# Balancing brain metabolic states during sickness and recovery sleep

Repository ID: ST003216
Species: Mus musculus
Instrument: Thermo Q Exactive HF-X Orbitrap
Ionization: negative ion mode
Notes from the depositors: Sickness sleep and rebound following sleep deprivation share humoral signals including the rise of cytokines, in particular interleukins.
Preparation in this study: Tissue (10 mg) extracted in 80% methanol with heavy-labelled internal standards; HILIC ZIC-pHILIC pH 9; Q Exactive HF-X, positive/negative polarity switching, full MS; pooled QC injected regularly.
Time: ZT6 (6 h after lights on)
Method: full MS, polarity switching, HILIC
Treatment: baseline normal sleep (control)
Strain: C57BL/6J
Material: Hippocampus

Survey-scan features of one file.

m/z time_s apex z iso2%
83.0250 227 1.3e6 - -
109.0406 227 1.3e6 - -
135.0450 227 5.1e5 - -
92.0216 227 4.0e5 - -
122.0358 227 3.4e5 - -
125.0242 227 3.2e5 - -
115.0763 228 4.6e6 1 -
143.1075 230 3.2e6 - -
73.0294 230 2.0e6 - -
129.0191 231 4.7e6 - -
121.0293 231 4.2e6 - -
93.0344 231 4.1e6 - -
103.0399 231 3.4e6 1 7
129.0919 233 2.5e6 - -
76.9700 233 5.9e5 - -
119.0348 233 5.8e5 - -
239.0437 234 1.6e6 - -
103.0400 235 3.2e6 1 -
143.1076 236 3.2e6 - -
129.0920 236 2.6e6 - -
73.0294 236 2.3e6 - -
112.9855 236 8.7e5 - -
417.1167 237 4.7e5 1 -
134.0590 237 3.1e5 - -
169.0175 239 1.4e6 1 7
115.0400 240 9.1e5 - -
143.1076 241 3.4e6 - -
101.0607 243 4.5e6 - -
288.0713 243 4.5e5 - -
235.1702 243 4.2e5 - -
533.1863 244 1.7e6 1 -
135.0441 244 1.3e6 1 4
541.1719 244 1.3e6 1 -
91.0301 244 5.9e5 - -
233.1545 244 4.0e5 - -
540.1757 244 3.4e5 - -
135.0504 245 4.3e6 1 1
143.1076 245 3.6e6 - -
107.0362 245 1.6e6 - -
477.1771 245 7.7e5 1 -
466.1020 245 6.6e5 1 -
448.0404 245 6.2e5 1 -
134.0506 245 5.8e5 - -
134.0348 246 5.4e5 - -
166.9935 248 1.1e6 - -
93.0345 249 4.0e6 - -
255.2329 249 3.5e6 - -
219.1753 249 3.5e6 - -
152.0022 249 7.7e5 - -
134.0592 249 4.6e5 - -
129.0920 250 2.5e6 - -
134.0446 250 7.6e5 - -
91.0301 251 8.6e5 - -
163.0625 252 5.3e5 - -
133.0519 252 3.7e5 - -
85.0295 254 1.2e6 - -
121.0294 257 4.5e6 - -
128.0352 257 3.9e6 - -
135.0661 257 2.9e6 - -
294.9932 257 6.5e5 - -
372.9705 257 4.6e5 - -
101.0607 258 4.5e6 - -
143.1076 258 3.6e6 - -
129.0920 258 2.5e6 - -
73.0294 258 2.1e6 - -
93.0012 258 9.2e5 - -
116.0352 258 4.5e5 - -
86.0247 258 3.6e5 - -
171.1025 258 3.3e5 - -
112.0515 259 3.9e6 1 -
112.0515 262 4.3e6 1 -
285.0743 262 2.1e6 1 -
315.0849 262 1.7e6 1 -
166.9935 262 1.1e6 - -
96.9773 262 4.3e5 - -
76.9700 263 5.8e5 - -
83.0250 266 1.8e6 - -
109.0406 266 1.7e6 - -
91.0301 266 9.7e5 - -
82.0410 266 8.2e5 - -
111.0562 266 5.2e5 - -
130.0407 266 4.2e5 - -
133.0518 266 3.7e5 - -
81.0457 266 3.7e5 - -
129.0920 270 2.5e6 - -
237.1243 271 2.7e6 - -
134.0473 271 2.5e6 1 -
239.0399 271 1.5e6 - -
335.0790 271 9.5e5 - -
161.0625 271 4.9e5 - -
354.1397 271 3.9e5 - -
238.0435 271 3.8e5 - -
101.0607 272 4.3e6 - -
69.0345 272 1.8e6 - -
133.0519 272 3.6e5 - -
255.2328 273 3.5e6 - -
135.0628 273 9.3e5 - -
169.0981 273 8.5e5 1 -
171.0427 273 6.8e5 - -
155.0097 273 6.3e5 - -
147.0297 273 4.9e5 - -
135.0629 275 1.1e6 1 -
423.1849 275 8.0e5 1 -
177.0223 275 6.9e5 - -
195.0872 275 5.0e5 - -
383.0991 275 3.5e5 - -
93.0345 276 3.6e6 - -
85.0294 276 3.3e6 1 2
96.9695 276 1.7e6 - -
71.0137 276 1.0e6 - -
135.0707 276 6.0e5 - -
135.0571 276 4.1e5 - -
121.0293 277 4.4e6 - -
143.1076 277 3.5e6 - -
69.0345 277 2.6e6 - -
174.0406 277 2.2e6 - -
278.1291 277 2.0e6 - -
265.1477 277 1.1e6 - -
181.0716 277 7.2e5 - -
271.1397 277 5.1e5 - -
264.1087 277 4.6e5 - -
79.9572 277 3.6e5 - -
126.9870 278 2.1e6 - -
179.0559 278 1.3e6 - -
134.0490 278 1.3e6 - -
103.0399 278 1.1e6 - -
422.1885 278 3.7e5 1 40
109.0405 279 2.7e6 - -
132.0566 279 1.8e6 - -
120.0565 279 1.2e6 - -
145.0518 279 1.1e6 - -
123.0562 279 1.0e6 - -
92.0253 279 9.9e5 - -
148.0515 279 8.6e5 - -
105.0457 279 7.9e5 - -
136.0514 279 7.4e5 - -
157.0519 279 7.1e5 - -
110.0358 279 7.0e5 - -
150.0670 279 6.4e5 - -
147.0674 279 5.9e5 - -
118.0409 279 5.7e5 - -
171.0676 279 5.6e5 - -
159.0675 279 5.1e5 - -
186.0783 279 5.0e5 - -
124.0514 279 4.9e5 - -
146.0721 279 4.4e5 - -
107.0249 279 4.0e5 - -
121.0406 279 4.0e5 - -
138.0671 279 3.8e5 - -
95.0249 279 3.7e5 - -
144.0565 279 3.6e5 - -
125.0025 279 3.6e5 - -
162.0673 279 3.6e5 - -
173.0830 279 3.1e5 - -
107.0362 280 2.3e6 - -
69.0345 280 2.1e6 - -
121.0518 280 1.0e6 - -
163.0624 280 9.2e5 - -
135.0543 280 9.2e5 - -
133.0519 280 7.6e5 - -
122.0358 280 5.4e5 - -
134.0360 280 5.4e5 - -
175.0623 280 5.3e5 - -
131.0361 280 5.2e5 - -
177.0780 280 4.4e5 - -
219.1752 281 3.3e6 - -
85.0294 281 3.2e6 - -
253.1291 281 1.2e6 - -
88.0484 281 4.4e5 - -
405.1240 281 3.4e5 - -
129.0919 282 2.6e6 - -
115.0399 282 9.8e5 - -
135.0526 282 6.6e5 - -
125.9906 282 4.5e5 - -
137.9403 282 4.4e5 - -
135.0693 284 1.2e6 - -
79.9573 284 6.2e5 - -
144.0300 284 6.0e5 - -
135.0710 284 3.2e5 - -
123.0215 285 5.5e5 - -
299.0075 285 3.1e5 - -
387.1215 286 7.7e5 1 -
372.1045 286 5.4e5 1 -
106.9807 286 5.3e5 - -
124.9804 287 3.2e5 - -
96.9695 288 1.7e6 - -
106.0410 288 1.7e6 - -
110.0246 288 8.6e5 1 49
152.0351 288 7.1e5 - -
124.9940 289 3.5e5 - -
102.0559 290 6.9e5 - -
255.2328 291 3.5e6 - -
369.0606 291 3.3e6 1 3
336.0789 291 6.5e5 - -
79.9573 291 4.6e5 - -
143.0712 291 3.9e5 - -
495.1173 291 3.5e5 1 -
85.0294 293 1.6e6 - -
119.0348 293 5.6e5 - -
101.0606 294 4.5e6 - -
93.0344 294 3.9e6 - -
112.9855 294 8.4e5 - -
454.1499 294 5.9e5 1 -
121.0293 295 4.5e6 - -
129.0919 295 2.6e6 - -
96.9695 295 1.8e6 - -
245.0776 295 5.0e5 - -
317.0180 295 3.6e5 - -
174.0987 296 8.9e5 - -
164.0715 296 8.5e5 - -
130.0408 296 4.8e5 - -
105.0457 296 4.4e5 - -
96.9773 296 3.9e5 - -
84.0090 297 1.2e6 - -
91.0300 297 9.5e5 - -
146.0457 297 7.8e5 - -
120.0565 297 5.3e5 - -
133.0518 297 4.5e5 - -
118.0409 297 3.4e5 - -
82.0297 297 3.3e5 - -
328.0450 303 4.5e6 - -
174.0406 303 2.1e6 - -
157.0868 303 3.7e5 - -
101.0606 304 4.7e6 - -
315.0026 304 4.3e5 - -
173.0953 305 4.6e5 - -
187.0722 306 5.1e5 - -
165.0748 308 9.9e5 - -
189.0402 308 7.2e5 - -
102.0559 308 6.8e5 - -
174.0406 310 2.1e6 - -
91.0300 310 9.5e5 - -
145.0518 310 5.7e5 - -
136.0514 310 5.6e5 - -
148.0515 310 4.4e5 - -
322.1141 310 4.2e5 1 -
133.0518 310 3.9e5 - -
105.0457 310 3.8e5 - -
130.0409 310 3.6e5 - -
118.0409 310 3.2e5 - -
89.0243 311 2.5e6 - -
93.0012 311 8.2e5 - -
146.0457 313 2.5e6 1 -
193.0715 313 1.7e6 1 -
189.0403 313 9.0e5 - -
187.0722 314 1.2e6 - -
75.0087 314 1.2e6 - -
156.0751 314 3.3e5 - -
87.0450 315 3.8e6 - -
173.0954 315 1.2e6 - -
217.0828 316 2.5e6 - -
135.0661 316 1.9e6 - -
329.0483 316 4.8e5 - -
96.9773 316 4.5e5 - -
147.0450 316 3.3e5 - -
235.0821 319 1.6e6 - -
75.0087 319 1.0e6 - -
166.9935 321 1.1e6 1 -
107.0362 322 9.0e5 - -
132.0565 323 8.2e5 - -
99.0086 323 5.6e5 - -
91.0300 323 5.3e5 - -
163.0625 323 5.0e5 - -
82.0410 323 4.5e5 - -
136.0514 323 4.4e5 - -
120.0566 323 3.8e5 - -
121.0518 323 3.8e5 - -
85.0294 324 1.4e6 - -
95.9801 324 7.2e5 - -
121.0293 325 4.4e6 - -
87.0450 325 3.8e6 - -
138.0195 325 3.6e6 - -
219.1752 325 3.2e6 - -
73.0294 325 2.4e6 - -
96.9695 325 1.8e6 - -
84.0090 326 1.2e6 - -
99.0086 328 5.6e5 - -
187.0723 329 3.2e6 1 -
111.0086 331 8.7e5 - -
75.0086 331 8.6e5 - -
101.0606 334 4.4e6 - -
129.0919 334 2.6e6 - -
135.0661 334 1.3e6 - -
121.0293 336 4.3e6 - -
107.0362 340 2.2e6 - -
132.0566 340 1.3e6 - -
121.0518 340 9.2e5 - -
145.0518 340 6.9e5 - -
163.0624 340 6.0e5 - -
148.0515 340 6.0e5 - -
133.0518 340 5.2e5 - -
118.0409 340 5.1e5 - -
131.0361 340 4.6e5 - -
134.0358 340 4.5e5 - -
122.0358 340 4.2e5 - -
175.0624 340 3.8e5 - -
157.0519 340 3.5e5 - -
147.0675 340 3.3e5 - -
150.0671 340 3.1e5 - -
121.0294 341 4.1e6 - -
111.0086 341 9.0e5 - -
166.9935 345 1.0e6 - -
89.0243 346 2.2e6 - -
84.0090 346 1.1e6 1 -
76.9700 347 6.6e5 - -
166.9935 348 1.1e6 - -
95.9800 349 7.5e5 - -
93.0012 350 7.2e5 - -
219.1752 351 3.2e6 - -
147.0297 351 5.1e5 - -
254.9331 351 4.3e5 - -
252.9351 353 4.1e5 - -
123.0215 353 4.0e5 - -
93.0345 354 3.9e6 - -
138.0195 354 3.6e6 - -
78.9188 354 1.8e6 - -
76.9700 354 7.0e5 - -
142.9170 354 6.0e5 - -
157.1232 355 4.4e6 - -
143.1076 355 3.2e6 - -
255.2328 355 2.5e6 - -
106.0410 355 2.2e6 1 -
80.9168 355 2.1e6 - -
84.0090 355 1.2e6 - -
107.0362 355 6.8e5 - -
132.0566 355 5.3e5 - -
174.9565 355 4.4e5 - -
101.0607 356 4.4e6 - -
87.0451 356 3.7e6 - -
166.9935 356 1.1e6 - -
140.9191 356 6.7e5 - -
132.0300 356 6.1e5 - -
320.0919 356 3.3e5 1 -
93.0012 357 7.5e5 - -
128.0352 358 4.7e6 - -
76.9700 358 6.8e5 - -
111.0086 359 9.3e5 - -
95.9801 359 8.0e5 - -
116.0715 359 3.7e5 - -
270.1016 359 3.3e5 - -
143.1075 360 3.3e6 - -
169.0981 360 1.0e6 - -
123.0215 360 5.7e5 - -
96.9773 360 5.6e5 - -
138.0195 362 3.6e6 - -
80.9167 362 1.7e6 - -
270.9457 362 1.5e6 1 105
264.1087 362 5.3e5 1 -
78.9590 362 4.9e5 - -
178.0719 362 4.9e5 - -
136.1010 362 4.5e5 - -
255.2328 363 2.3e6 - -
202.1083 363 4.2e5 1 -
129.0920 364 2.4e6 1 44
160.0613 364 3.4e5 - -
147.0297 365 9.3e5 - -
174.9564 365 5.6e5 - -
94.9900 365 3.6e5 - -
121.0293 366 4.2e6 - -
84.0090 366 1.2e6 - -
85.0294 366 1.2e6 - -
111.0086 366 1.1e6 - -
166.9935 366 1.0e6 - -
123.0215 366 7.1e5 - -
155.0461 366 5.4e5 - -
87.0450 369 3.5e6 - -
96.9695 369 1.8e6 - -
123.0215 369 6.0e5 - -
121.0504 369 3.3e5 - -
73.0294 371 2.0e6 - -
255.2328 374 2.0e6 - -
121.0293 376 4.4e6 - -
135.0311 376 2.2e6 1 -
96.9695 376 1.7e6 - -
174.9564 376 1.1e6 - -
115.0399 376 1.0e6 - -
317.1003 376 3.7e5 - -
111.0086 377 1.1e6 - -
166.9934 377 9.2e5 - -
152.9957 377 9.1e5 - -
449.0242 377 3.8e5 - -
268.0707 377 3.5e5 - -
535.1540 377 3.2e5 1 -
174.0406 379 1.6e6 - -
478.1610 379 7.5e5 1 -
254.0152 379 4.0e5 - -
219.1752 380 3.1e6 - -
106.0409 380 2.4e6 - -
132.0565 380 3.5e5 - -
94.9900 380 3.5e5 - -
107.0361 380 3.2e5 - -
95.9800 381 9.8e5 - -
85.0294 382 1.2e6 - -
154.0574 383 1.4e6 - -
101.0243 383 7.9e5 - -
111.0087 384 1.3e6 - -
123.0215 384 6.9e5 - -
391.0645 384 4.8e5 1 -
172.9577 384 4.5e5 - -
121.0294 385 4.2e6 - -
